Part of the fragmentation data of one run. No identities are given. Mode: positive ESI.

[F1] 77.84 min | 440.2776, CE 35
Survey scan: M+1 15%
over 50% | 422.186
10 to 50% | 299.296
up to 10% | 379.200, 412.196

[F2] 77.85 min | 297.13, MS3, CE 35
over 50% | 279.198
up to 10% | 261.248

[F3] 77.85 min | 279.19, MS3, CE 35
over 50% | 261.223
10 to 50% | 133.047, 136.879, 151.200, 165.127, 180.952, 209.234, 233.272, 243.306
up to 10% | 81.020, 94.986, 109.084, 112.946, 119.078, 131.059, 154.859, 161.175, 163.114, 195.072, 200.985, 237.136, 251.243

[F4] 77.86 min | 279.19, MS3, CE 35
over 50% | 261.268
10 to 50% | 149.037, 163.070, 165.060, 243.147
up to 10% | 135.193, 137.083, 147.018, 151.189, 167.130, 173.031, 179.241, 181.248, 187.127, 205.189, 209.221, 221.324, 233.355, 251.244

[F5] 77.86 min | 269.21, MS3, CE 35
over 50% | 140.139, 154.208, 252.078
10 to 50% | 96.854, 138.127, 156.085, 208.400, 225.126
up to 10% | 112.203, 157.707, 196.377, 251.141

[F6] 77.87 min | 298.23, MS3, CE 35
over 50% | 280.250
up to 10% | 262.262

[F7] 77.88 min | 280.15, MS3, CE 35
over 50% | 262.329
10 to 50% | 133.156, 166.139, 234.175, 244.199
up to 10% | 100.112, 106.103, 134.115, 147.847, 151.131, 160.340, 173.230, 178.188, 191.922, 202.276, 206.182, 209.393, 224.140, 233.214, 238.332

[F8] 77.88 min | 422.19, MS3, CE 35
over 50% | 379.111
10 to 50% | 404.384

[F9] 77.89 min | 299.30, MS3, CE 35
over 50% | 122.921, 243.388
10 to 50% | 94.898, 109.112, 136.903, 151.006, 205.434, 207.193, 223.314, 225.003
up to 10% | 103.069, 111.098, 185.656

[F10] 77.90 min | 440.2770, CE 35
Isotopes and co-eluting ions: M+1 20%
over 50% | 422.198
10 to 50% | 299.274
up to 10% | 379.201

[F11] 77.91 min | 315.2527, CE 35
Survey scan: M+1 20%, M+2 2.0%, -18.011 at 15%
over 50% | 280.192, 298.181
up to 10% | 188.022

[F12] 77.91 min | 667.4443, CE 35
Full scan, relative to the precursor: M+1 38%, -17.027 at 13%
over 50% | 353.271
up to 10% | 223.121

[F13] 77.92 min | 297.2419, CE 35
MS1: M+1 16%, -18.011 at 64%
over 50% | 279.178
up to 10% | 261.219, 269.271

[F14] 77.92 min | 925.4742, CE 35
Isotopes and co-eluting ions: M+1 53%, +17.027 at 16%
over 50% | 565.434, 863.078, 886.827
10 to 50% | 407.240, 431.508, 582.965, 593.429, 612.711, 708.729, 726.580, 731.666, 770.220, 792.207, 808.553, 838.175, 859.475, 896.564, 900.807, 907.123
up to 10% | 665.338, 698.316, 907.834

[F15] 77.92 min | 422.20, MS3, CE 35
over 50% | 379.276
up to 10% | 268.382, 404.383

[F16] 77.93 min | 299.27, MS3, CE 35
over 50% | 109.019, 243.210
10 to 50% | 94.929, 110.992, 122.962, 137.061, 147.113, 151.039, 187.212, 207.322, 225.182, 241.484
up to 10% | 96.913, 99.020, 116.619, 125.067, 135.011, 165.127, 199.030, 223.306

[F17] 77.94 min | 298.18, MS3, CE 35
over 50% | 280.277
up to 10% | 262.249

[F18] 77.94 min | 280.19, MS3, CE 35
over 50% | 262.241
10 to 50% | 103.010, 105.917, 124.134, 133.191, 134.104, 148.103, 164.203, 177.971, 180.392, 234.216, 244.189
up to 10% | 82.057, 93.967, 137.336, 163.124, 196.249, 197.034, 201.245, 208.929, 211.036, 218.339

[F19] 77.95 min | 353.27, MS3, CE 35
over 50% | 223.103
10 to 50% | 241.086
up to 10% | 240.465, 335.228

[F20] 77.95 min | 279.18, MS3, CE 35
over 50% | 261.290
10 to 50% | 149.131, 163.044, 165.165, 243.249
up to 10% | 112.986, 134.899, 137.075, 146.979, 151.017, 159.143, 167.064, 172.999, 181.094, 187.189, 195.207, 209.225, 221.127, 223.292, 233.162, 251.239

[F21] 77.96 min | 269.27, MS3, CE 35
over 50% | 154.071, 156.133
10 to 50% | 86.106, 96.971, 136.073, 138.084, 139.953, 225.252
up to 10% | 94.677, 208.125

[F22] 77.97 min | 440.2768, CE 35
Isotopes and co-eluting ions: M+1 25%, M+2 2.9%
over 50% | 422.228
10 to 50% | 299.266
up to 10% | 379.291

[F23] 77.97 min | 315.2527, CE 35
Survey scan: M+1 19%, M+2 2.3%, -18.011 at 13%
over 50% | 298.184
10 to 50% | 280.282
up to 10% | 187.062, 187.952

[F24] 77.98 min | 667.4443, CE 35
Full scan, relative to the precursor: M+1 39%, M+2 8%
over 50% | 353.253
10 to 50% | 223.130

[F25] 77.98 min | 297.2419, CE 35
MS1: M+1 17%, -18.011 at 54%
over 50% | 279.216
up to 10% | 261.264, 269.185

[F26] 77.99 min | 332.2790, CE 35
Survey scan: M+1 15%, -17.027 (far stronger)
over 50% | 170.950, 229.038, 231.062, 261.146, 272.118, 314.170, 315.161
10 to 50% | 100.886, 106.942, 119.001, 123.106, 146.987, 176.959, 178.179, 183.231, 235.033, 242.276, 295.992, 297.102
up to 10% | 176.001

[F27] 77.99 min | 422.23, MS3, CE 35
over 50% | 379.131
up to 10% | 299.227, 404.390

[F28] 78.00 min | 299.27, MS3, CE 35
over 50% | 123.007, 243.081
10 to 50% | 111.087, 125.206, 263.437
up to 10% | 97.263, 103.113, 165.286

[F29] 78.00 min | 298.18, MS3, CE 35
over 50% | 280.272
up to 10% | 262.366

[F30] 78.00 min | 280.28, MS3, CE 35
over 50% | 262.307
10 to 50% | 160.055, 174.146, 244.420
up to 10% | 94.890, 95.861, 109.848, 114.046, 134.090, 145.389, 165.211, 166.264, 167.057, 177.318, 209.118, 210.022

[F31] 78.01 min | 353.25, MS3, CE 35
over 50% | 223.157
10 to 50% | 240.790
up to 10% | 335.311

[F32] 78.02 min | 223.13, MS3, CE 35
over 50% | 107.070, 122.830, 132.944, 134.931, 177.109, 199.084
10 to 50% | 104.984, 115.867, 121.198, 148.948, 150.967, 175.106, 203.142, 205.071

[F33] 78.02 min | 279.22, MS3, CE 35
over 50% | 261.203
10 to 50% | 149.102, 163.137, 165.142, 243.155
up to 10% | 94.998, 109.004, 112.917, 123.028, 147.139, 150.936, 161.228, 167.124, 173.022, 181.139, 187.224, 191.144, 195.014, 209.186, 223.118, 233.198, 251.224

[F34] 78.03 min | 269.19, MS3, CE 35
over 50% | 140.046, 156.155, 225.240
10 to 50% | 135.894, 154.254, 208.207, 252.350
up to 10% | 183.736, 223.218

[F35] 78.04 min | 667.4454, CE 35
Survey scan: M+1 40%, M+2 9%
over 50% | 353.264
10 to 50% | 223.143

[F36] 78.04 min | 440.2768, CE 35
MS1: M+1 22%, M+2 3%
over 50% | 422.210, 423.303
10 to 50% | 299.243, 300.334
up to 10% | 380.189

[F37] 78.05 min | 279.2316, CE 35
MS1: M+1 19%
over 50% | 261.197
10 to 50% | 149.071, 151.052, 163.104, 165.096, 209.196, 223.130, 233.202, 243.268
up to 10% | 94.933, 109.033, 112.983, 133.070, 137.035, 145.099, 167.203, 173.121, 177.225, 181.190, 191.150, 195.202, 205.053

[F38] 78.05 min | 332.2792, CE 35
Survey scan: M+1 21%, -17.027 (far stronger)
over 50% | 213.035, 253.225, 304.307, 314.151, 315.250
10 to 50% | 148.864, 192.232, 199.048, 201.075, 214.056, 214.920, 236.212, 254.869, 272.062, 274.056, 276.934, 282.826, 289.244, 300.783, 310.212
up to 10% | 182.853, 257.173

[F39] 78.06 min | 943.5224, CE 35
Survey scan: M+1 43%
over 50% | 614.798, 898.863, 925.460
10 to 50% | 297.216, 552.093, 560.737, 581.576, 659.993, 665.355, 720.964, 730.172, 797.423, 805.847, 845.433, 868.053, 889.644, 894.636, 935.061
up to 10% | 620.921, 855.288

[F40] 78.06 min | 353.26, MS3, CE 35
over 50% | 223.159
10 to 50% | 240.796
up to 10% | 335.315

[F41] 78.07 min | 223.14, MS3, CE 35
over 50% | 123.040, 151.106, 177.134
10 to 50% | 79.067, 80.915, 94.985, 96.715, 106.694, 110.849, 119.097, 120.858, 125.566, 130.653, 131.262, 136.002, 146.714, 148.975, 174.500
up to 10% | 164.739

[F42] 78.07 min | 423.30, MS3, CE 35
over 50% | 379.709, 380.362
10 to 50% | 191.201, 259.188, 269.357, 405.357
up to 10% | 159.123, 395.716

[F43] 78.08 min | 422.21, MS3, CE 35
over 50% | 379.215
up to 10% | 268.319, 299.084, 324.658

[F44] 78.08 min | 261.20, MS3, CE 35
over 50% | 243.222
10 to 50% | 120.901, 162.975, 172.941, 233.213
up to 10% | 109.122, 119.016, 135.137, 145.052, 147.023, 149.104, 153.037, 159.148, 175.116, 191.252, 201.013

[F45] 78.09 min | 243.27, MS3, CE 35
over 50% | 161.109, 173.068, 187.130
10 to 50% | 116.829, 130.995, 133.197, 134.985, 149.052, 158.963, 174.808, 215.309
up to 10% | 71.048, 93.088, 119.135, 145.226, 183.271, 185.947, 201.530

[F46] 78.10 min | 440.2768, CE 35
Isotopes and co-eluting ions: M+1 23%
over 50% | 422.229
10 to 50% | 299.305, 300.296, 423.211

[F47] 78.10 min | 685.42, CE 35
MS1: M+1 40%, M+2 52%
over 50% | 371.235
10 to 50% | 370.399
up to 10% | 369.232, 667.270

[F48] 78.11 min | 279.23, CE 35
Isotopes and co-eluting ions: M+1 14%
over 50% | 261.176
10 to 50% | 149.066, 151.085, 163.060, 165.104, 209.102, 233.215, 243.305
up to 10% | 109.054, 120.046, 122.937, 132.984, 136.967, 147.048, 159.091, 173.015, 177.175, 181.098, 191.202, 195.022, 204.901, 223.197

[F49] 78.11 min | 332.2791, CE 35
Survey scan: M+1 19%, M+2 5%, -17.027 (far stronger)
over 50% | 253.077, 314.209, 315.293
10 to 50% | 133.156, 154.098, 155.146, 184.947, 196.943, 200.886, 213.076, 217.969, 222.191, 237.221, 245.107, 260.199, 276.004, 283.328, 297.064, 300.071, 304.195, 323.118
up to 10% | 288.326

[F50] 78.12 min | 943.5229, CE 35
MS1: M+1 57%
over 50% | 776.786, 868.571, 929.903
10 to 50% | 581.166, 583.071, 594.613, 668.534, 711.585, 791.750, 797.538, 889.427, 938.219

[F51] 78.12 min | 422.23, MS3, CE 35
over 50% | 379.164

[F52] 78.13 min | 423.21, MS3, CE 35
over 50% | 380.122
10 to 50% | 379.174
up to 10% | 300.480, 325.297, 329.293, 366.537, 377.546, 405.460, 420.512

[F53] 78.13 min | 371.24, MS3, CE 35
over 50% | 170.979, 184.882, 198.834, 241.078
10 to 50% | 211.175, 213.110, 218.856, 225.105, 239.164, 242.284, 244.183, 253.220, 255.166, 268.984, 270.166, 271.230, 285.336
up to 10% | 217.044, 227.159, 240.084, 283.060, 298.648

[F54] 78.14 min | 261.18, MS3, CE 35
over 50% | 243.307
10 to 50% | 135.051, 147.031, 149.218, 161.001, 163.125, 233.205
up to 10% | 80.801, 106.937, 131.114, 133.136, 137.168, 145.070, 151.193, 159.084, 173.188, 175.070, 187.202, 201.310, 203.186, 205.114, 219.296

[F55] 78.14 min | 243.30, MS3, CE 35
over 50% | 173.132, 187.068
10 to 50% | 106.943, 120.980, 123.109, 131.216, 132.977, 143.153, 145.163, 158.804, 159.442, 161.134, 201.201, 228.317
up to 10% | 137.093, 147.150, 148.974, 213.554

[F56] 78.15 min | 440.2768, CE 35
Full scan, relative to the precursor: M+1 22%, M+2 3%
over 50% | 422.188, 423.268
10 to 50% | 299.275, 300.286
up to 10% | 379.136, 380.201

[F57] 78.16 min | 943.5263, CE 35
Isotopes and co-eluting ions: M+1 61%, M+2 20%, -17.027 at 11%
over 50% | 564.527, 588.671, 642.417, 870.639, 873.985, 893.689, 924.058, 926.826
10 to 50% | 625.287, 705.759, 726.427, 736.568, 749.084, 780.527, 797.393, 815.369, 845.454, 854.670, 863.325, 891.741, 907.560, 919.430

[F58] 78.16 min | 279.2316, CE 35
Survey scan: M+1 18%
over 50% | 261.308
10 to 50% | 136.995, 149.054, 151.031, 163.099, 165.133, 181.149, 209.185, 223.065, 233.265, 243.257
up to 10% | 95.020, 108.920, 113.006, 120.074, 132.997, 147.083, 167.054, 172.993, 187.093, 195.099, 205.043

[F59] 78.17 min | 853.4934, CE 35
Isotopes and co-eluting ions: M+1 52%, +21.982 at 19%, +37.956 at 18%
over 50% | 740.069, 751.116, 834.895, 835.902
10 to 50% | 434.099, 473.240, 518.214, 529.508, 539.447, 583.146, 595.610, 598.252, 609.610, 616.659, 691.602, 738.321, 747.524, 777.500, 799.506, 816.546, 824.228, 844.250

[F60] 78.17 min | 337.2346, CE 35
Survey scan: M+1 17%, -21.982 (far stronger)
over 50% | 319.185
10 to 50% | 153.099, 178.115, 198.850, 206.818, 233.884, 243.196, 253.083, 270.334, 277.174, 279.124, 291.171, 309.195, 320.208, 327.804
up to 10% | 129.087, 190.090, 221.260, 224.767, 251.168, 266.228, 296.115

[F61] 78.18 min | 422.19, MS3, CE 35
over 50% | 379.270
10 to 50% | 378.663, 404.354
up to 10% | 268.360, 299.472, 301.310

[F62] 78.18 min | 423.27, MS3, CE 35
over 50% | 380.059
10 to 50% | 405.236
up to 10% | 173.017, 201.259, 259.214, 268.520, 269.602, 377.365, 378.743

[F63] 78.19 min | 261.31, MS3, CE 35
over 50% | 243.192
10 to 50% | 147.127, 173.059, 233.149
up to 10% | 98.928, 121.095, 133.053, 135.190, 136.874, 145.022, 149.313, 163.033, 175.215, 177.035, 214.987

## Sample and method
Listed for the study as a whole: food metagenome, blank sample
MS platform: LTQ-FT (Thermo Fisher Scientific)
This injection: food: Natto; organism: food metagenome
Dataset: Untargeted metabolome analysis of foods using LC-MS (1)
